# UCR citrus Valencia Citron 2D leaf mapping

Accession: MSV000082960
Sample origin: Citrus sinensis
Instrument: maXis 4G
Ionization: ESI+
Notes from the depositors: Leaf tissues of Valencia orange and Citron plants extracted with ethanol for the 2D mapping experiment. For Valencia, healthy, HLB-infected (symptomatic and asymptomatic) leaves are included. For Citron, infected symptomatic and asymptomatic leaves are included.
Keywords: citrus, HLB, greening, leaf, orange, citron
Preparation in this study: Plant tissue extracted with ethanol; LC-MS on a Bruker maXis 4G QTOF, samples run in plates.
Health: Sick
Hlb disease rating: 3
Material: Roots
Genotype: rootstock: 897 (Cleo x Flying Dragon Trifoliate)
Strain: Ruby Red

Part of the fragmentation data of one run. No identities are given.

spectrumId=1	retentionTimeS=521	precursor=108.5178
n	mass	norm. int.
1	87.004	100
2	96.005	48
3	98.012	61
4	105.015	41
//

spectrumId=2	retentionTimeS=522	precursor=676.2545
n	mass	norm. int.
1	121.027	11
2	243.919	8
3	255.092	8
4	280.060	8
5	306.117	9
6	324.127	100
7	325.124	28
8	338.055	8
9	338.102	12
10	583.763	8
11	618.056	10
12	647.315	8
13	652.029	9
14	676.255	36
//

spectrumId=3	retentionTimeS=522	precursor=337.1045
n	mass	norm. int.
1	105.034	5
2	113.073	6
3	123.118	7
4	181.038	4
5	199.076	5
6	207.123	5
7	238.861	5
8	267.867	4
9	275.837	4
10	297.111	6
11	308.903	6
12	335.134	6
13	335.204	5
14	337.103	100
//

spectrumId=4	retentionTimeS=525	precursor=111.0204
n	mass	norm. int.
1	87.005	100
2	88.003	18
3	89.003	19
4	92.876	21
5	96.007	93
6	97.009	84
7	97.029	15
8	98.006	61
9	99.013	86
10	100.010	18
11	106.015	38
12	107.011	17
13	108.956	15
//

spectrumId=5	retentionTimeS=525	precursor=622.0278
n	mass	norm. int.
1	204.976	5
2	272.088	4
3	285.951	4
4	289.944	4
5	290.929	4
6	331.965	5
7	439.090	4
8	476.000	5
9	540.008	4
10	542.532	4
11	619.443	21
12	620.373	5
13	620.436	7
14	622.026	100
//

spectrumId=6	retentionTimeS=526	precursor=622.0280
n	mass	norm. int.
1	81.031	4
2	123.996	3
3	311.947	6
4	331.951	5
5	336.223	5
6	393.970	6
7	415.970	4
8	437.232	3
9	477.983	3
10	483.169	3
11	540.003	9
12	619.441	20
13	620.445	11
14	622.028	100
//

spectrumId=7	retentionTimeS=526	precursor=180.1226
n	mass	norm. int.
1	81.068	50
2	95.971	40
3	150.072	66
4	155.097	50
5	160.116	41
6	169.120	50
7	170.047	50
8	173.053	43
9	174.043	45
10	178.124	100
11	180.119	29
//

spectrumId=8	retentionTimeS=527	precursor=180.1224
n	mass	norm. int.
1	84.963	42
2	97.100	65
3	125.056	49
4	134.090	51
5	136.951	56
6	163.076	56
7	163.141	44
8	166.035	37
9	168.821	70
10	169.114	100
11	178.122	81
12	180.126	49
//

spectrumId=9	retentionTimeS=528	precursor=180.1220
n	mass	norm. int.
1	119.087	25
2	124.008	18
3	138.069	21
4	139.962	16
5	140.958	13
6	155.959	29
7	177.023	32
8	177.042	22
9	177.781	20
10	178.041	20
11	178.120	100
//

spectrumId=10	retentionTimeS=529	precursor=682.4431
n	mass	norm. int.
1	200.075	2
2	300.102	1
3	302.246	16
4	303.249	2
5	398.824	1
6	403.109	2
7	403.189	100
8	404.191	26
9	405.196	2
10	421.194	2
11	444.220	1
12	534.654	1
//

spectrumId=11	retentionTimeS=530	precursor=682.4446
n	mass	norm. int.
1	294.239	1
2	302.245	21
3	303.251	3
4	304.259	1
5	403.077	1
6	403.190	100
7	404.122	1
8	404.190	25
9	405.187	3
10	421.206	2
11	422.202	1
12	493.830	1
13	622.779	1
//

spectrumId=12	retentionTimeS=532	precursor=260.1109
n	mass	norm. int.
1	98.966	29
2	111.983	30
3	113.947	31
4	201.058	30
5	219.080	38
6	226.877	25
7	227.076	32
8	228.093	97
9	229.010	58
10	229.050	100
11	236.071	60
12	248.083	27
13	258.107	48
14	260.109	49
//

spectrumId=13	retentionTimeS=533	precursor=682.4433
n	mass	norm. int.
1	302.245	14
2	303.248	2
3	320.055	1
4	335.131	1
5	337.115	1
6	403.188	100
7	404.191	30
8	405.195	3
9	421.203	2
//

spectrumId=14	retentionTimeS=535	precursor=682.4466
n	mass	norm. int.
1	158.110	4
2	163.138	4
3	199.087	4
4	247.186	4
5	302.249	31
6	303.084	4
7	316.896	6
8	403.189	100
9	403.776	4
10	404.193	27
11	444.219	5
12	507.954	4
13	553.154	4
14	643.416	4
//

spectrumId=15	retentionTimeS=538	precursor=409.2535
n	mass	norm. int.
1	80.947	11
2	129.995	13
3	151.151	15
4	159.968	15
5	174.000	14
6	211.067	13
7	241.213	16
8	273.197	19
9	281.170	10
10	335.195	13
11	346.398	13
12	367.189	13
13	387.172	42
14	409.252	100
//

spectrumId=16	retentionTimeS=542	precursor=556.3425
n	mass	norm. int.
1	105.069	47
2	135.949	13
3	165.095	17
4	194.139	16
5	203.937	18
6	227.126	56
7	251.145	16
8	331.198	42
9	432.984	12
10	435.255	43
11	499.295	12
12	514.086	13
13	539.314	14
14	556.337	100
//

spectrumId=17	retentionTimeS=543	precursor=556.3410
n	mass	norm. int.
1	105.070	71
2	186.069	22
3	209.134	15
4	217.052	16
5	227.130	38
6	235.136	11
7	287.119	12
8	310.108	17
9	312.119	13
10	331.191	45
11	338.107	11
12	435.254	31
13	457.728	15
14	556.337	100
//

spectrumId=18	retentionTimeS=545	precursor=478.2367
n	mass	norm. int.
1	168.080	9
2	213.056	16
3	220.112	19
4	221.123	7
5	225.045	14
6	234.127	13
7	235.134	33
8	248.145	8
9	250.158	95
10	251.165	28
11	316.204	17
12	354.108	8
13	422.178	10
14	478.236	100
//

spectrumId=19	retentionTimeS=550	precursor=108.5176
n	mass	norm. int.
1	95.515	9
2	96.010	35
3	97.515	16
4	98.512	100
5	105.518	6
6	108.521	6
//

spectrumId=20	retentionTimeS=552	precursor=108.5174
n	mass	norm. int.
1	86.005	58
2	95.016	30
3	96.007	100
4	98.011	34
//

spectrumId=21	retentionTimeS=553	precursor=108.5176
n	mass	norm. int.
1	87.003	24
2	90.948	13
3	96.008	40
4	98.013	100
5	98.055	27
6	107.017	26
//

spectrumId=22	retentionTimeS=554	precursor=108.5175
n	mass	norm. int.
1	87.005	45
2	93.009	43
3	95.011	38
4	96.009	43
5	98.019	100
6	100.073	22
//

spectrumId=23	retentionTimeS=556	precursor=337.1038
n	mass	norm. int.
1	95.084	11
2	132.984	6
3	186.873	6
4	225.953	4
5	227.069	11
6	230.860	6
7	235.123	10
8	239.154	5
9	243.100	5
10	269.893	11
11	297.107	9
12	316.128	7
13	329.193	7
14	337.102	100
//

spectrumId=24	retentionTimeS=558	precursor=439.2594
n	mass	norm. int.
1	215.034	13
2	223.891	13
3	250.995	11
4	257.080	14
5	313.127	10
6	313.154	18
7	332.116	42
8	335.136	11
9	340.939	13
10	341.123	100
11	350.129	22
12	365.195	10
13	375.148	13
14	381.208	12
//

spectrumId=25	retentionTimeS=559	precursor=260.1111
n	mass	norm. int.
1	129.989	20
2	139.989	34
3	202.047	19
4	206.076	27
5	206.979	21
6	213.055	32
7	214.986	19
8	222.068	27
9	227.069	58
10	229.049	100
11	230.094	23
12	235.972	20
13	241.083	23
14	243.016	22
//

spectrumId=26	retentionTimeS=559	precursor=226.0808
n	mass	norm. int.
1	129.995	40
2	131.049	49
3	158.962	50
4	159.971	44
5	184.983	57
6	201.042	41
7	203.064	43
8	205.902	41
9	206.068	46
10	212.072	72
11	213.057	72
12	214.055	100
13	215.078	47
14	221.152	54
//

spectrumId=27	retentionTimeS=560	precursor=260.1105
n	mass	norm. int.
1	116.967	60
2	118.984	58
3	129.997	65
4	170.019	98
5	206.065	67
6	212.062	90
7	213.041	58
8	215.079	54
9	224.076	79
10	239.031	60
11	241.053	100
12	241.085	58
13	243.066	67
14	244.077	90
//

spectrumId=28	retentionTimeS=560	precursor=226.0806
n	mass	norm. int.
1	109.101	57
2	128.959	57
3	135.120	53
4	143.961	48
5	147.050	52
6	161.971	100
7	167.023	52
8	181.070	45
9	184.202	53
10	185.981	52
11	192.035	59
12	213.078	91
13	214.054	47
14	214.258	55
//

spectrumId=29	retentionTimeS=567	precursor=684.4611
n	mass	norm. int.
1	304.267	7
2	305.886	6
3	306.122	5
4	334.117	35
5	335.127	41
6	336.043	5
7	402.921	9
8	403.187	100
9	403.296	9
10	404.190	28
11	467.925	5
12	522.857	6
13	613.213	5
14	667.699	5
//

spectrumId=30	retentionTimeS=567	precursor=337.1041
n	mass	norm. int.
1	114.094	53
2	179.176	57
3	196.929	73
4	245.046	97
5	266.061	67
6	272.095	100
7	290.893	70
8	295.117	80
9	300.100	73
10	310.885	70
11	313.151	83
12	325.094	70
13	335.193	90
14	335.267	100
//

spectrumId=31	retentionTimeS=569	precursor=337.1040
n	mass	norm. int.
1	84.087	5
2	121.023	6
3	194.073	5
4	205.202	5
5	230.838	5
6	245.077	7
7	256.813	5
8	256.844	5
9	256.911	5
10	284.122	6
11	296.340	5
12	316.690	7
13	319.162	5
14	337.103	100
//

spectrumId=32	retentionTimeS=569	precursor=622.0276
n	mass	norm. int.
1	135.080	4
2	227.070	4
3	245.931	9
4	289.943	7
5	333.945	6
6	337.104	20
7	338.105	7
8	391.985	5
9	477.993	5
10	540.013	9
11	600.345	5
12	619.360	6
13	620.379	5
14	622.029	100
//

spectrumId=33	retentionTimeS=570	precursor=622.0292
n	mass	norm. int.
1	195.010	4
2	222.932	4
3	247.927	4
4	337.100	17
5	338.106	18
6	441.288	5
7	477.984	5
8	478.998	4
9	540.003	7
10	558.022	5
11	566.544	4
12	576.460	4
13	620.339	4
14	622.027	100
//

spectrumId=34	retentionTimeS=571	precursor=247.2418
n	mass	norm. int.
1	97.103	11
2	110.105	10
3	121.089	5
4	124.086	5
5	135.116	24
6	136.119	10
7	149.108	7
8	194.981	6
9	205.183	6
10	221.143	5
11	228.229	9
12	234.126	6
13	245.124	10
14	247.245	100
//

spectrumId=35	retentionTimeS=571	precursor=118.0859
n	mass	norm. int.
1	94.940	5
2	118.086	100
//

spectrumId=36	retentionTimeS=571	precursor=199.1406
n	mass	norm. int.
1	95.085	45
2	108.054	89
3	114.973	58
4	126.951	97
5	156.169	47
6	163.147	74
7	178.884	29
8	179.132	79
9	181.154	39
10	186.111	87
11	190.140	71
12	191.186	100
13	199.142	68
//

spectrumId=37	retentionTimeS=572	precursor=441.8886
n	mass	norm. int.
1	107.046	5
2	158.082	7
3	179.127	13
4	184.064	6
5	188.129	9
6	301.253	100
7	301.756	50
8	302.256	8
9	310.251	6
10	310.918	6
11	325.348	5
12	376.206	5
13	417.272	5
14	441.892	68
//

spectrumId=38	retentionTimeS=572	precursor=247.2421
n	mass	norm. int.
1	79.993	12
2	93.072	23
3	121.099	40
4	147.116	9
5	149.131	29
6	150.135	11
7	155.116	13
8	181.973	9
9	204.080	13
10	223.147	10
11	229.095	10
12	234.126	22
13	235.137	16
14	247.239	100
//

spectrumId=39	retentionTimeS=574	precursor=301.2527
n	mass	norm. int.
1	95.087	4
2	111.114	7
3	149.135	6
4	179.129	6
5	188.136	8
6	212.859	6
7	240.272	5
8	247.230	6
9	265.256	12
10	266.261	10
11	282.282	100
12	283.283	32
13	299.160	7
14	301.250	87
//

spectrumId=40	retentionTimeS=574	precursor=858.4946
n	mass	norm. int.
1	108.119	2
2	265.083	12
3	301.133	2
4	335.125	13
5	336.124	4
6	437.733	2
7	438.234	2
8	438.733	2
9	439.268	2
10	577.143	3
11	577.219	100
12	578.224	38
13	578.360	2
14	579.220	5
//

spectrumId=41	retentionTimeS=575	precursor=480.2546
n	mass	norm. int.
1	181.089	10
2	183.105	7
3	184.111	23
4	196.110	34
5	197.118	12
6	213.057	18
7	252.174	100
8	253.073	7
9	253.177	19
10	302.074	8
11	318.227	11
12	424.192	46
13	425.195	15
14	480.252	38
//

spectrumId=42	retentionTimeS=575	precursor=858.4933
n	mass	norm. int.
1	265.083	20
2	285.329	3
3	313.277	3
4	335.121	14
5	344.109	3
6	395.249	3
7	433.112	3
8	577.220	100
9	578.221	44
10	579.209	3
11	647.220	3
12	694.602	3
13	761.424	3
14	808.667	3
//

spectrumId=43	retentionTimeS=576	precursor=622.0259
n	mass	norm. int.
1	225.044	5
2	282.291	5
3	315.163	4
4	331.962	4
5	337.108	20
6	337.173	8
7	338.103	9
8	339.164	5
9	339.260	4
10	349.116	5
11	349.973	5
12	540.004	10
13	558.018	5
14	622.029	100
//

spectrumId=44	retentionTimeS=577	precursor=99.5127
n	mass	norm. int.
1	74.934	13
2	79.017	16
3	87.005	66
4	96.010	19
5	97.011	100
//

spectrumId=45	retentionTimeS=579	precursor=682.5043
n	mass	norm. int.
1	133.100	8
2	175.154	5
3	185.133	10
4	187.150	9
5	198.114	7
6	199.149	7
7	201.165	5
8	226.180	5
9	239.180	5
10	492.340	5
11	492.361	7
12	493.348	9
13	509.324	5
14	682.506	100
//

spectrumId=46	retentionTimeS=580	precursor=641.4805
n	mass	norm. int.
1	119.084	28
2	155.084	32
3	163.112	23
4	173.131	25
5	187.152	32
6	201.162	26
7	213.126	26
8	363.265	27
9	364.281	30
10	451.323	57
11	470.332	25
12	553.440	26
13	623.466	24
14	641.477	100
//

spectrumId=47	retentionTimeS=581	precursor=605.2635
n	mass	norm. int.
1	209.119	5
2	249.149	5
3	310.067	4
4	310.108	21
5	311.112	7
6	325.090	4
7	338.102	67
8	339.106	14
9	340.118	10
10	587.247	25
11	588.256	8
12	602.866	6
13	602.908	5
14	605.263	100
//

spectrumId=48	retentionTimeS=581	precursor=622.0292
n	mass	norm. int.
1	116.082	4
2	167.937	5
3	204.969	4
4	213.164	5
5	273.060	5
6	287.945	4
7	351.964	5
8	358.340	5
9	395.968	6
10	433.306	4
11	475.996	9
12	477.986	9
13	564.792	4
14	622.030	100
//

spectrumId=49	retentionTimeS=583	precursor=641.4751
n	mass	norm. int.
1	143.079	24
2	145.104	33
3	187.119	21
4	187.153	26
5	189.162	30
6	279.214	25
7	313.250	24
8	363.262	57
9	381.275	30
10	433.308	21
11	451.323	41
12	553.428	25
13	623.460	38
14	641.472	100
//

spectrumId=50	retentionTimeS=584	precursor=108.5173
n	mass	norm. int.
1	87.006	67
2	87.107	28
3	96.011	88
4	97.950	29
5	98.013	100
6	100.013	29
//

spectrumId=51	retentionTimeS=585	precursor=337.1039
n	mass	norm. int.
1	95.068	8
2	97.062	8
3	97.098	7
4	128.151	7
5	179.894	11
6	198.893	13
7	281.225	7
8	288.877	11
9	290.093	8
10	302.923	7
11	307.270	7
12	309.095	7
13	335.145	8
14	337.104	100
//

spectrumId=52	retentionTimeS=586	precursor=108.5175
n	mass	norm. int.
1	86.007	32
2	87.007	71
3	95.955	18
4	96.012	51
5	97.010	44
6	98.000	43
7	98.017	100
//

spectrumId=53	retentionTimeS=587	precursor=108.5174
n	mass	norm. int.
1	86.956	48
2	87.001	87
3	96.000	46
4	97.005	23
5	98.012	100
6	99.009	51
//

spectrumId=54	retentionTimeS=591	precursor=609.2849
n	mass	norm. int.
1	245.077	58
2	257.084	19
3	297.116	13
4	310.105	11
5	313.144	56
6	338.097	13
7	340.105	11
8	417.098	36
9	541.228	100
10	542.232	18
11	589.261	18
12	606.267	17
13	607.270	19
14	609.280	14
//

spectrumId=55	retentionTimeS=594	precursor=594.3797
n	mass	norm. int.
1	86.096	6
2	120.079	2
3	302.690	2
4	319.669	2
5	345.233	2
6	354.217	2
7	410.757	3
8	411.262	3
9	415.746	3
10	523.833	3
11	575.402	2
12	580.875	3
13	586.388	2
14	594.378	100
//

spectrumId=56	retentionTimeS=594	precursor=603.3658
n	mass	norm. int.
1	86.098	11
2	249.114	4
3	352.152	4
4	363.208	5
5	370.187	4
6	396.351	4
7	421.245	4
8	467.236	4
9	477.278	4
10	481.271	8
11	536.829	4
12	580.322	4
13	587.877	4
14	603.365	100
//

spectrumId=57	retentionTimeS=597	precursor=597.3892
n	mass	norm. int.
1	345.240	2
2	354.213	3
3	359.203	2
4	410.753	2
5	467.288	3
6	523.840	3
7	580.381	3
8	580.883	2
9	586.398	3
10	594.378	100
11	594.880	67
12	595.381	26
13	595.887	6
14	597.384	7
//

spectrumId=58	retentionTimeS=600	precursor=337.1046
n	mass	norm. int.
1	83.049	8
2	113.051	10
3	181.891	8
4	182.913	7
5	185.113	7
6	241.947	8
7	252.899	6
8	260.905	7
9	290.884	9
10	311.855	8
11	316.153	7
12	335.178	8
13	335.258	7
14	337.103	100
//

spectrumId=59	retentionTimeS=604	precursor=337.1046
n	mass	norm. int.
1	107.965	5
2	135.017	6
3	238.936	5
4	257.245	5
5	294.201	4
6	295.197	5
7	296.184	5
8	306.248	5
9	310.080	5
10	314.224	6
11	331.217	24
12	335.178	16
13	335.219	7
14	337.107	100
//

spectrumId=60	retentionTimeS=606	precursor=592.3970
n	mass	norm. int.
1	86.097	100
2	120.082	38
3	199.179	15
4	211.143	15
5	227.170	20
6	261.158	24
7	374.245	22
8	437.315	13
9	462.325	12
10	479.806	14
11	518.864	15
12	535.852	24
13	536.360	17
14	592.402	11
//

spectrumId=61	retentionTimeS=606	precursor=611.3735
n	mass	norm. int.
1	183.150	2
2	340.720	3
3	354.710	2
4	410.250	2
5	410.759	3
6	411.754	2
7	440.744	3
8	467.298	3
9	467.803	3
10	572.133	2
11	597.870	3
12	603.397	2
13	603.463	2
14	611.370	100
//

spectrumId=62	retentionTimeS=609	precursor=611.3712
n	mass	norm. int.
1	80.948	3
2	354.712	3
3	362.734	5
4	381.216	4
5	416.743	4
6	435.761	5
7	442.291	3
8	453.773	5
9	493.308	6
10	507.669	4
11	512.772	3
12	541.333	3
13	609.293	3
14	611.371	100
//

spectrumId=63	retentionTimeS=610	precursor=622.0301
n	mass	norm. int.
1	258.053	4
2	367.076	4
3	467.235	4
4	476.008	7
5	477.996	5
6	487.143	9
7	540.011	9
8	554.217	4
9	555.199	8
10	618.854	5
11	619.362	4
12	620.254	5
13	620.358	10
14	622.031	100
//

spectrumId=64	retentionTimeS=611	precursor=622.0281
n	mass	norm. int.
1	229.050	3
2	247.940	4
3	259.097	5
4	297.110	4
5	334.932	4
6	475.985	4
7	477.987	5
8	487.141	18
9	488.135	4
10	540.007	6
11	557.998	4
12	619.358	6
13	620.346	8
14	622.027	100
//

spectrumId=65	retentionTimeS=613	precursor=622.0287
n	mass	norm. int.
1	212.917	6
2	245.933	7
3	248.980	5
4	269.934	6
5	324.695	6
6	337.016	6
7	337.107	6
8	393.979	7
9	450.284	6
10	457.003	5
11	475.992	6
12	487.143	9
13	540.007	14
14	622.031	100
//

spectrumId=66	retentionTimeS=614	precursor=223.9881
n	mass	norm. int.
1	117.979	32
2	123.113	46
3	141.957	28
4	155.974	35
5	158.963	43
6	174.006	34
7	182.937	17
8	184.984	100
9	193.001	42
10	200.149	51
11	200.972	31
12	209.156	62
13	209.920	37
14	218.158	38
//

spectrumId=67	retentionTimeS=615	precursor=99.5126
n	mass	norm. int.
1	74.936	20
2	88.004	47
3	97.011	100
//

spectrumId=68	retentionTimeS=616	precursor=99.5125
n	mass	norm. int.
1	87.878	15
2	87.999	32
3	97.010	100
4	98.011	19
//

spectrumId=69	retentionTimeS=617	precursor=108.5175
n	mass	norm. int.
1	85.007	46
2	87.006	73
3	96.009	41
4	98.012	100
//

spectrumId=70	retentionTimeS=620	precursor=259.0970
n	mass	norm. int.
1	152.157	13
2	169.963	8
3	197.061	8
4	201.058	8
5	202.058	13
6	213.053	12
7	226.160	14
8	228.889	8
9	229.051	14
10	234.924	8
11	244.071	8
12	253.904	19
13	257.264	8
14	259.099	100
//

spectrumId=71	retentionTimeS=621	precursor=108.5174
n	mass	norm. int.
1	87.005	21
2	96.007	15
3	98.013	100
4	107.012	34
//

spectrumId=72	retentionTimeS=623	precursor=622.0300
n	mass	norm. int.
1	83.086	2
2	97.101	2
3	100.074	1
4	125.133	2
5	128.106	2
6	149.133	1
7	212.199	1
8	275.271	4
9	293.286	6
10	294.290	2
11	310.310	100
12	311.315	22
13	312.322	2
14	622.026	17
//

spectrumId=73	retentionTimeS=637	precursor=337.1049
n	mass	norm. int.
1	139.983	5
2	165.163	9
3	185.133	9
4	230.873	7
5	246.192	8
6	252.857	8
7	256.916	4
8	262.158	10
9	298.303	6
10	301.302	5
11	337.101	100
//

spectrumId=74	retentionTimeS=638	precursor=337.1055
n	mass	norm. int.
1	83.087	4
2	128.145	3
3	149.129	4
4	188.096	7
5	208.129	4
6	245.906	3
7	254.245	3
8	294.939	3
9	309.924	6
10	310.846	4
11	319.303	5
12	334.829	4
13	335.184	4
14	337.103	100
//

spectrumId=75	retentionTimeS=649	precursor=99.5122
n	mass	norm. int.
1	78.999	9
2	83.086	15
3	88.004	26
4	92.952	11
5	97.010	100
6	97.086	11
7	97.122	13
//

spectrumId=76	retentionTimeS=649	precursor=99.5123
n	mass	norm. int.
1	87.999	53
2	88.025	22
3	89.003	21
4	96.009	18
5	97.010	100
6	98.008	58
//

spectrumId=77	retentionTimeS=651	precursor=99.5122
n	mass	norm. int.
1	78.999	22
2	82.064	23
3	88.001	52
4	96.009	22
5	97.008	100
6	98.007	14
//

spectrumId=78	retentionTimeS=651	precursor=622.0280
n	mass	norm. int.
1	133.088	4
2	186.963	4
3	257.838	5
4	322.080	4
5	337.099	4
6	351.968	5
7	413.982	5
8	455.958	4
9	475.993	6
10	477.988	5
11	540.003	12
12	566.684	5
13	575.561	4
14	622.032	100
//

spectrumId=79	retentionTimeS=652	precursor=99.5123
n	mass	norm. int.
1	74.933	9
2	79.001	9
3	80.938	9
4	87.006	12
5	88.005	26
6	92.944	7
7	96.016	9
8	97.010	100
9	98.006	12
//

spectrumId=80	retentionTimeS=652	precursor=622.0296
n	mass	norm. int.
1	133.084	8
2	182.899	5
3	201.993	6
4	247.935	7
5	258.843	5
6	269.942	11
7	291.216	5
8	321.869	6
9	327.969	5
10	372.444	6
11	393.964	8
12	411.978	7
13	541.020	6
14	622.030	100
//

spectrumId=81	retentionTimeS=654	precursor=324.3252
n	mass	norm. int.
1	163.145	17
2	205.114	14
3	209.188	11
4	233.933	10
5	239.078	14
6	243.889	20
7	279.903	25
8	280.866	17
9	285.113	19
10	302.870	14
11	302.908	19
12	307.295	32
13	322.279	12
14	324.326	100
//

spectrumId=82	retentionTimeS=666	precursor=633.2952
n	mass	norm. int.
1	233.120	4
2	234.129	6
3	248.141	5
4	250.158	9
5	251.166	4
6	310.105	13
7	338.103	41
8	339.103	13
9	340.118	5
10	391.138	3
11	587.254	52
12	588.257	19
13	589.269	4
14	633.297	100
//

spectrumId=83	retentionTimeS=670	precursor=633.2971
n	mass	norm. int.
1	177.114	9
2	250.156	23
3	267.055	12
4	308.054	10
5	310.107	58
6	338.101	69
7	339.104	22
8	340.114	9
9	471.347	9
10	587.256	66
11	588.259	16
12	589.267	25
13	590.270	20
14	633.297	100
//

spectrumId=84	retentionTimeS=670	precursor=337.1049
n	mass	norm. int.
1	89.062	94
2	137.133	62
3	181.122	53
4	256.266	100
5	266.010	68
6	273.840	62
7	282.179	68
8	290.862	56
9	292.827	53
10	296.198	56
11	308.907	91
12	312.857	62
13	321.832	56
14	335.218	56
//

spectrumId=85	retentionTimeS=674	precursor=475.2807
n	mass	norm. int.
1	131.053	6
2	161.142	7
3	187.036	6
4	231.060	5
5	231.101	5
6	257.078	19
7	259.101	5
8	260.095	5
9	271.096	10
10	312.910	5
11	313.145	69
12	314.150	17
13	419.221	12
14	475.286	100
//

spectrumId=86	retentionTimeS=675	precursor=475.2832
n	mass	norm. int.
1	149.135	13
2	215.033	7
3	229.200	10
4	257.080	14
5	259.095	17
6	271.097	13
7	273.114	8
8	297.113	10
9	299.127	9
10	311.131	7
11	313.146	67
12	314.145	24
13	419.228	10
14	475.282	100
//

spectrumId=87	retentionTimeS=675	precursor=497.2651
n	mass	norm. int.
1	107.070	8
2	110.017	6
3	155.107	9
4	155.969	7
5	158.970	6
6	212.052	8
7	250.164	6
8	286.907	8
9	328.688	10
10	366.038	7
11	404.258	7
12	434.246	8
13	494.572	8
14	497.266	100
//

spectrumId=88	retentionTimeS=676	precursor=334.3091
n	mass	norm. int.
1	103.078	39
2	118.971	48
3	121.099	93
4	143.187	72
5	149.059	100
6	155.976	37
7	205.193	41
8	220.886	39
9	242.848	35
10	276.854	33
11	297.133	61
12	332.224	48
13	332.343	24
//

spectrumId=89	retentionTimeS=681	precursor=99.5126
n	mass	norm. int.
1	88.007	48
2	97.012	100
3	97.073	23
4	97.988	23
//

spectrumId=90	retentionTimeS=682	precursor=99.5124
n	mass	norm. int.
1	88.005	12
2	89.003	9
3	97.010	100
4	98.010	13
//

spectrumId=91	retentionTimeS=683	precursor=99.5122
n	mass	norm. int.
1	93.001	19
2	97.009	100
3	97.992	20
4	98.007	45
//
